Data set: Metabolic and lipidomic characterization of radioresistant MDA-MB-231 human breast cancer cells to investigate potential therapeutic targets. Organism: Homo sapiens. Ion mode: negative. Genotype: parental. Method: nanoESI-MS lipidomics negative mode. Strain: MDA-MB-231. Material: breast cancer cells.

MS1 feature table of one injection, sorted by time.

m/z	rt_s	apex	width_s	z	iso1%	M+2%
614.9	21	2.6e3	8	-	-	-
762.1	21	5.0e3	11	-	-	-
784.1	21	4.5e3	9	-	-	-
1039.1	21	3.1e3	8	-	-	-
580.9	21	2.9e3	1	-	-	-
610.4	21	6.5e3	2	-	-	-
789.1	21	5.6e3	2	-	-	-
537.9	21	5.4e3	5	-	-	-
588.9	21	4.8e3	11	-	-	-
508.7	21	4.7e3	2	-	-	-
1066.6	21	3.3e3	12	-	-	-
819.3	21	3.1e3	6	-	-	-
791.5	21	2.6e3	4	-	-	-
509.1	22	6.5e3	8	-	-	-
863.8	22	5.9e3	1	-	-	-
785.0	22	5.7e3	4	-	-	-
758.5	22	5.3e3	11	-	-	-
587.7	22	4.6e3	3	-	-	-
806.9	22	4.4e3	6	-	-	-
1012.5	22	3.6e3	4	-	-	-
820.5	22	2.7e3	4	-	-	-
588.0	22	5.9e3	8	-	-	-
595.1	22	5.5e3	6	-	-	-
748.6	22	5.4e3	5	-	-	-
616.4	22	4.0e3	1	-	-	-
776.5	22	3.9e3	2	-	-	-
552.0	22	3.5e3	8	-	-	-
804.6	22	3.1e3	1	-	-	-
1068.0	22	2.8e3	6	1	76	-
599.7	22	2.4e3	17	-	-	-
836.5	22	5.0e3	5	-	-	-
1041.6	22	3.2e3	3	-	-	-
888.6	22	4.7e3	6	-	-	-
607.3	22	4.3e3	3	-	-	-
883.6	22	3.2e3	5	-	-	-
551.5	22	2.6e3	4	-	-	-
838.7	22	2.5e3	1	-	-	-
510.1	22	4.2e3	11	-	-	-
834.5	22	4.1e3	8	-	-	-
582.8	22	6.8e3	12	-	-	-
556.6	22	5.1e3	4	-	-	-
556.9	22	5.0e3	4	-	-	-
566.6	22	4.9e3	1	-	-	-
592.1	22	4.8e3	9	-	-	-
864.6	22	3.6e3	4	-	-	-
749.6	22	2.8e3	5	-	-	-
568.2	22	5.7e3	9	1	52	-
617.2	22	4.0e3	8	-	-	-
831.6	22	3.6e3	3	-	-	-
819.8	22	3.5e3	1	-	-	-
538.1	22	6.0e3	10	-	-	-
616.0	22	5.5e3	11	-	-	-
594.8	22	4.6e3	4	-	-	-
606.4	22	4.3e3	1	-	-	-
810.3	22	3.6e3	16	1	71	-
762.4	22	3.4e3	13	-	-	-
806.6	22	3.3e3	3	-	-	-
746.5	22	3.0e3	12	-	-	-
658.9	22	2.7e3	2	-	-	-
812.3	22	2.4e3	9	-	-	-
748.5	23	5.1e3	2	-	-	-
809.3	23	3.8e3	7	-	-	-
579.3	23	3.2e3	6	-	-	-
830.5	23	2.8e3	4	-	-	-
577.5	23	2.5e3	1	-	-	-
842.4	23	2.4e3	2	-	-	-
608.6	23	6.7e3	4	-	-	-
861.9	23	2.8e3	2	-	-	-
1063.2	23	2.6e3	12	-	-	-
509.3	23	6.2e3	1	-	-	-
612.2	23	5.8e3	11	-	-	-
589.9	23	4.5e3	3	-	-	-
551.1	23	3.9e3	6	-	-	-
614.3	23	3.7e3	6	-	-	-
833.2	23	3.6e3	8	-	-	-
889.6	23	3.3e3	3	-	-	-
1066.1	23	3.3e3	3	-	-	-
633.9	23	2.8e3	4	-	-	-
836.4	23	4.6e3	2	-	-	-
609.6	23	5.1e3	5	-	-	-
833.7	23	4.0e3	7	-	-	-
775.6	23	3.9e3	3	-	-	-
1067.5	23	3.2e3	11	-	-	-
1041.7	23	3.2e3	1	-	-	-
831.2	23	2.9e3	2	-	-	-
626.3	23	2.8e3	8	-	-	-
1061.8	23	2.7e3	3	-	-	-
820.5	23	2.6e3	5	1	77	-
807.0	23	4.9e3	4	-	-	-
888.6	23	4.3e3	4	-	-	-
774.5	23	3.5e3	14	-	-	-
632.1	23	3.0e3	6	-	-	-
556.2	23	2.8e3	7	-	-	-
1014.5	23	2.7e3	8	-	-	-
732.3	23	2.7e3	10	-	-	-
746.9	23	2.7e3	2	-	-	-
790.4	23	6.1e3	6	-	-	-
776.6	23	4.9e3	2	-	-	-
836.5	23	4.8e3	10	-	-	-
581.1	23	3.2e3	7	-	-	-
816.4	23	3.0e3	4	-	-	-
722.6	23	2.9e3	6	-	-	-
612.8	24	4.6e3	7	-	-	-
558.0	24	4.2e3	6	-	-	-
593.6	24	3.6e3	2	-	-	-
633.0	24	3.6e3	7	-	-	-
1064.5	24	3.3e3	5	-	-	-
1062.6	24	3.2e3	10	-	-	-
580.4	24	3.0e3	2	-	-	-
624.1	24	2.7e3	9	-	-	-
807.9	24	6.5e3	7	-	-	-
582.3	24	5.8e3	4	-	-	-
596.1	24	5.7e3	10	-	-	-
610.4	24	5.5e3	2	-	-	-
1040.4	24	5.2e3	3	-	-	-
540.1	24	4.1e3	8	-	-	-
510.4	24	3.4e3	2	-	-	-
775.5	24	3.2e3	3	1	59	-
1039.6	24	2.5e3	11	-	-	-
865.5	24	2.5e3	11	-	-	-
986.5	24	2.4e3	2	-	-	-
511.1	24	5.8e3	8	-	-	-
1067.8	24	3.1e3	4	-	-	-
805.3	24	3.1e3	3	-	-	-
805.4	24	3.0e3	4	-	-	-
744.6	24	2.4e3	4	-	-	-
599.5	24	2.4e3	4	-	-	-
816.6	24	2.4e3	3	-	-	-
1065.8	24	3.0e3	6	-	-	-
593.0	24	2.9e3	2	-	-	-
821.4	24	2.7e3	3	-	-	-
1042.7	24	2.7e3	6	1	80	-
606.9	24	6.3e3	12	-	-	-
808.8	24	4.6e3	6	-	-	-
819.5	24	3.9e3	3	-	-	-
783.6	24	3.6e3	3	-	-	-
1038.6	24	2.8e3	2	1	93	-
579.5	24	2.6e3	2	-	-	-
548.8	24	2.5e3	3	-	-	-
578.0	24	5.3e3	5	-	-	-
581.1	24	3.5e3	5	-	-	-
551.2	24	3.4e3	8	-	-	-
1067.0	24	3.3e3	4	-	-	-
835.6	24	6.4e3	3	-	-	-
616.2	24	5.2e3	1	-	-	-
790.0	24	4.0e3	3	-	-	-
576.1	24	3.6e3	6	-	-	-
622.5	24	2.6e3	14	-	-	-
764.4	24	2.4e3	10	-	-	-
583.8	24	6.3e3	1	-	-	-
580.6	24	3.9e3	14	-	-	-
831.6	24	3.6e3	3	-	-	-
1012.5	24	3.3e3	3	-	-	-
1062.8	24	2.9e3	3	-	-	-
862.6	24	2.7e3	8	-	-	-
873.7	24	2.5e3	2	1	67	-
884.6	24	2.5e3	9	-	-	-
790.4	25	4.6e3	4	-	-	-
718.7	25	4.0e3	1	-	-	-
810.1	25	3.9e3	10	-	-	-
812.5	25	3.4e3	4	-	-	-
641.2	25	2.7e3	6	-	-	-
640.3	25	2.6e3	5	-	-	-
1088.5	25	2.5e3	10	-	-	-
567.2	25	5.0e3	5	-	-	-
864.6	25	4.1e3	4	-	-	-
719.6	25	4.0e3	13	-	-	-
540.3	25	3.8e3	4	-	-	-
549.0	25	2.9e3	12	-	-	-
506.9	25	2.4e3	4	-	-	-
758.2	25	4.9e3	4	-	-	-
597.2	25	3.4e3	16	-	-	-
1066.9	25	3.1e3	4	1	89	-
636.0	25	3.1e3	4	-	-	-
911.6	25	2.7e3	5	-	-	-
631.4	25	2.5e3	2	-	-	-
607.9	25	5.0e3	2	-	-	-
816.5	25	4.8e3	2	-	-	-
832.7	25	3.0e3	3	-	-	-
789.6	25	5.9e3	5	-	-	-
759.3	25	5.7e3	7	-	-	-
552.2	25	3.6e3	10	-	-	-
818.4	25	6.4e3	9	-	-	-
578.1	25	5.0e3	6	-	-	-
809.3	25	4.2e3	8	-	-	-
861.7	25	3.8e3	1	-	-	-
722.5	25	3.6e3	4	-	-	-
792.5	25	3.3e3	7	-	-	-
1014.4	25	3.3e3	2	-	-	-
615.3	25	3.2e3	4	-	-	-
630.6	25	3.2e3	7	-	-	-
621.1	25	3.1e3	3	-	-	-
777.5	25	3.0e3	3	-	-	-
577.3	25	2.8e3	1	-	-	-
595.3	25	5.6e3	4	-	-	-
806.2	25	3.3e3	3	-	-	-
791.5	25	3.2e3	6	-	-	-
617.3	25	2.5e3	2	-	-	-
1087.6	25	2.4e3	5	-	-	-
789.4	25	6.6e3	11	-	-	-
785.0	25	6.5e3	4	-	-	-
718.5	25	4.8e3	4	-	-	-
806.5	25	4.4e3	7	-	-	-
631.0	25	3.6e3	9	-	-	-
746.6	25	2.9e3	3	-	-	-
551.0	25	2.9e3	3	-	-	-
863.8	26	5.1e3	1	-	-	-
748.6	26	5.1e3	5	-	-	-
617.1	26	3.6e3	9	-	-	-
1065.4	26	3.0e3	3	-	-	-
591.8	26	2.9e3	2	-	-	-
1036.8	26	2.9e3	5	1	91	-
718.9	26	2.6e3	1	-	-	-
636.2	26	2.6e3	4	-	-	-
718.6	26	5.3e3	3	1	63	-
567.1	26	5.2e3	4	-	-	-
508.7	26	4.7e3	1	-	-	-
510.4	26	4.6e3	10	-	-	-
632.2	26	2.9e3	2	-	-	-
862.7	26	2.7e3	1	-	-	-
837.7	26	2.6e3	4	-	-	-
507.2	26	2.4e3	3	-	-	-
568.2	26	6.4e3	5	-	-	-
618.0	26	3.7e3	7	-	-	-
615.3	26	3.3e3	6	-	-	-
1068.2	26	3.1e3	8	-	-	-
774.7	26	2.7e3	4	-	-	-
1042.6	26	2.6e3	1	1	61	-
1038.4	26	2.6e3	6	-	-	-
835.8	26	4.6e3	1	-	-	-
613.3	26	3.7e3	2	-	-	-
576.4	26	3.0e3	4	-	-	-
750.5	26	3.0e3	7	-	-	-
608.1	26	5.9e3	14	-	-	-
607.1	26	5.4e3	10	-	-	-
557.2	26	4.0e3	3	-	-	-
805.7	26	3.6e3	8	-	-	-
1061.3	26	2.5e3	2	-	-	-
775.6	26	4.0e3	2	-	-	-
749.6	26	3.3e3	7	-	-	-
559.6	26	5.2e3	4	-	-	-
888.6	26	4.8e3	6	-	-	-
590.1	26	4.1e3	6	-	-	-
558.3	26	4.4e3	3	-	-	-
833.5	26	3.8e3	9	-	-	-
1041.6	26	3.5e3	3	-	-	-
618.4	26	2.7e3	2	-	-	-
552.5	26	2.4e3	2	-	-	-
580.2	27	3.6e3	3	-	-	-
805.4	27	3.3e3	3	-	-	-
539.8	27	2.9e3	8	-	-	-
1012.5	27	2.6e3	7	-	-	-
538.9	27	5.1e3	1	-	-	-
819.5	27	4.3e3	4	-	-	-
633.0	27	3.7e3	5	1	57	-
508.2	27	3.3e3	10	-	-	-
722.5	27	3.1e3	4	-	-	-
549.8	27	3.0e3	2	-	-	-
1062.7	27	2.9e3	11	-	-	-
814.6	27	2.8e3	5	-	-	-
630.7	27	2.8e3	1	-	-	-
792.4	27	2.8e3	6	-	-	-
582.2	27	4.9e3	5	-	-	-
758.2	27	4.6e3	3	-	-	-
861.9	27	3.4e3	2	-	-	-
775.5	27	2.8e3	2	-	-	-
766.5	27	2.7e3	5	-	-	-
622.8	27	2.4e3	9	-	-	-
591.3	27	3.1e3	5	-	-	-
507.1	27	3.0e3	8	-	-	-
913.7	27	2.7e3	3	-	-	-
883.7	27	2.6e3	4	-	-	-
588.0	27	4.1e3	1	-	-	-
623.2	27	2.8e3	2	-	-	-
611.0	27	6.2e3	7	-	-	-
835.6	27	5.8e3	6	-	-	-
616.0	27	5.6e3	9	1	38	-
551.6	27	2.6e3	6	-	-	-
1042.2	27	2.4e3	9	-	-	-
558.5	27	5.7e3	1	-	-	-
748.6	27	5.0e3	3	-	-	-
889.6	27	4.1e3	4	-	-	-
810.4	27	4.0e3	8	1	75	-
550.2	27	3.7e3	10	-	-	-
861.4	27	3.3e3	5	-	-	-
613.2	27	3.3e3	3	-	-	-
634.7	27	3.2e3	13	-	-	-
844.5	27	3.1e3	9	-	-	-
792.6	27	2.5e3	2	-	-	-
626.1	27	2.4e3	6	-	-	-
510.1	27	3.9e3	8	-	-	-
590.1	27	3.8e3	7	-	-	-
551.3	27	3.5e3	3	-	-	-
888.8	27	3.4e3	1	-	-	-
633.4	27	2.7e3	5	-	-	-
1069.8	27	2.6e3	8	1	77	-
888.3	27	2.5e3	2	-	-	-
596.3	28	5.0e3	5	-	-	-
617.0	28	3.9e3	12	-	-	-
889.7	28	3.5e3	4	-	-	-
1063.3	28	2.7e3	3	-	-	-
1034.7	28	2.6e3	2	-	-	-
556.0	28	2.4e3	2	-	-	-
611.1	28	6.6e3	7	-	-	-
761.5	28	6.2e3	3	-	-	-
863.8	28	5.5e3	1	-	-	-
540.1	28	4.1e3	6	-	-	-
836.5	28	3.6e3	9	-	-	-
766.5	28	3.0e3	4	-	-	-
1063.7	28	2.8e3	6	-	-	-
1066.2	28	2.8e3	3	-	-	-
809.8	28	2.8e3	1	-	-	-
774.4	28	2.5e3	4	-	-	-
732.3	28	2.4e3	6	-	-	-
886.5	28	6.3e3	4	-	-	-
790.5	28	5.1e3	4	1	44	-
552.2	28	3.9e3	7	-	-	-
1061.9	28	2.8e3	4	1	84	-
820.4	28	2.7e3	8	-	-	-
533.6	28	2.5e3	3	-	-	-
816.5	28	2.5e3	5	-	-	-
582.5	28	6.7e3	7	-	-	-
589.0	28	4.4e3	15	-	-	-
640.1	28	2.9e3	3	-	-	-
630.2	28	2.8e3	11	-	-	-
1042.6	28	2.6e3	2	-	-	-
784.1	28	4.1e3	6	-	-	-
862.6	28	2.9e3	3	-	-	-
1037.3	28	2.6e3	24	-	-	-
595.2	28	5.9e3	4	-	-	-
511.3	28	5.0e3	1	1	51	-
613.9	28	3.5e3	7	1	64	-
550.2	28	3.3e3	2	-	-	-
632.3	28	3.3e3	15	1	57	-
806.2	28	3.2e3	3	-	-	-
1067.1	28	3.1e3	3	-	-	-
1069.2	28	2.7e3	8	-	-	-
759.2	28	5.3e3	6	-	-	-
559.8	28	5.0e3	6	-	-	-
588.7	28	4.6e3	8	-	-	-
560.4	28	4.4e3	1	-	-	-
618.1	28	3.1e3	7	-	-	-
831.8	29	4.2e3	10	-	-	-
834.5	29	3.7e3	7	-	-	-
576.1	29	3.3e3	4	-	-	-
720.5	29	2.7e3	4	-	-	-
818.5	29	5.9e3	8	1	63	-
785.0	29	5.5e3	3	-	-	-
864.6	29	4.2e3	5	-	-	-
832.5	29	3.6e3	1	-	-	-
566.6	29	3.5e3	1	-	-	-
632.4	29	3.2e3	18	-	-	-
581.8	29	3.1e3	4	-	-	-
579.1	29	3.1e3	10	-	-	-
1038.6	29	3.0e3	5	-	-	-
549.2	29	2.9e3	11	-	-	-
773.6	29	2.6e3	4	-	-	-
596.8	29	2.6e3	1	-	-	-
593.1	29	3.5e3	8	-	-	-
791.5	29	3.1e3	10	-	-	-
812.6	29	2.5e3	1	-	-	-
534.3	29	6.0e3	3	-	-	-
861.6	29	5.2e3	9	1	55	-
611.7	29	4.2e3	3	-	-	-
759.1	29	3.7e3	2	-	-	-
549.2	29	3.5e3	6	-	-	-
552.1	29	3.2e3	11	1	55	-
1030.4	29	2.5e3	1	-	-	-
568.1	29	5.4e3	8	1	56	-
557.0	29	5.0e3	7	-	-	-
551.1	29	3.6e3	2	-	-	-
591.0	29	3.5e3	13	-	-	-
832.5	29	3.4e3	10	1	84	-
632.5	29	3.1e3	4	-	-	-
791.3	29	2.8e3	4	-	-	-
844.4	29	2.7e3	4	-	-	-
575.8	29	2.5e3	1	-	-	-
749.5	29	2.4e3	4	-	-	-
511.1	29	6.0e3	7	1	46	-
789.0	29	5.8e3	11	-	-	-
611.7	29	4.9e3	11	-	-	-
558.0	29	4.6e3	12	-	-	-
831.5	29	3.2e3	8	-	-	-
1042.4	29	2.7e3	2	-	-	-
721.4	29	2.5e3	2	-	-	-
567.7	29	2.4e3	1	-	-	-
587.8	29	3.7e3	1	-	-	-
774.6	29	3.5e3	5	-	-	-
888.8	29	3.3e3	2	-	-	-
776.0	29	3.0e3	3	-	-	-
630.9	29	2.9e3	7	-	-	-
812.5	29	2.9e3	6	-	-	-
846.4	29	2.7e3	9	-	-	-
597.8	29	2.5e3	10	-	-	-
789.7	29	5.6e3	3	-	-	-
607.9	29	4.8e3	4	-	-	-
887.2	29	4.3e3	2	-	-	-
533.3	29	3.7e3	13	-	-	-
1039.8	29	3.0e3	16	-	-	-
1068.9	29	2.7e3	7	-	-	-
